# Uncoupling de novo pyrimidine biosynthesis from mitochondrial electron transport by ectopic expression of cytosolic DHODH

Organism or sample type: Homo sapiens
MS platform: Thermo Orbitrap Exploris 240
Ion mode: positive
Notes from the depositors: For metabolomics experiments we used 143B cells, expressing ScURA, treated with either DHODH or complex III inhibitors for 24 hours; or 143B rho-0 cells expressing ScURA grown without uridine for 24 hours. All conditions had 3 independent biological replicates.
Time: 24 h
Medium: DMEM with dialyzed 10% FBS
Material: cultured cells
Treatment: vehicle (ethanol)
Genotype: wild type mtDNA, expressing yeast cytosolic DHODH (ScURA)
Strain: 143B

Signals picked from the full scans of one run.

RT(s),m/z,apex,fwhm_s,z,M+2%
520,190.993,1.1e5,5,-,-
520,156.981,7.3e4,22,-,-
520,289.114,7.1e4,10,-,-
520,315.159,7.1e4,9,-,-
520,318.177,7.0e4,5,-,-
520,250.051,6.7e4,6,-,-
520,220.935,6.7e4,6,-,-
520,261.121,6.1e4,4,-,-
520,139.018,6.1e4,14,-,-
520,284.197,3.0e5,21,1,-
520,156.077,1.4e5,9,-,-
520,212.102,1.4e5,8,-,-
520,97.991,1.0e5,34,-,-
520,232.140,9.1e4,7,-,-
520,285.119,7.3e4,6,-,-
520,730.238,7.2e4,4,-,-
520,204.134,6.5e4,6,-,-
521,330.073,2.1e5,7,-,-
521,483.015,1.0e5,11,-,-
521,896.863,7.4e4,16,-,-
522,262.907,1.3e5,5,-,-
522,714.643,9.0e4,9,-,-
522,287.941,7.9e4,7,-,-
522,747.553,6.5e4,10,-,-
523,706.066,2.5e5,7,1,-
523,142.948,2.1e5,6,-,-
523,358.876,1.9e5,5,-,-
523,777.418,1.7e5,17,-,-
523,240.925,1.3e5,5,-,-
523,385.918,9.0e4,6,-,-
524,460.825,2.6e5,6,-,-
524,221.077,2.4e5,9,-,-
524,349.054,9.1e4,8,-,-
524,654.771,8.0e4,9,-,-
524,549.898,7.7e4,4,-,-
524,815.513,7.7e4,16,-,-
524,896.963,6.0e4,9,-,-
525,138.055,3.9e5,9,-,-
525,427.095,2.6e5,11,1,-
525,514.838,1.4e5,24,-,-
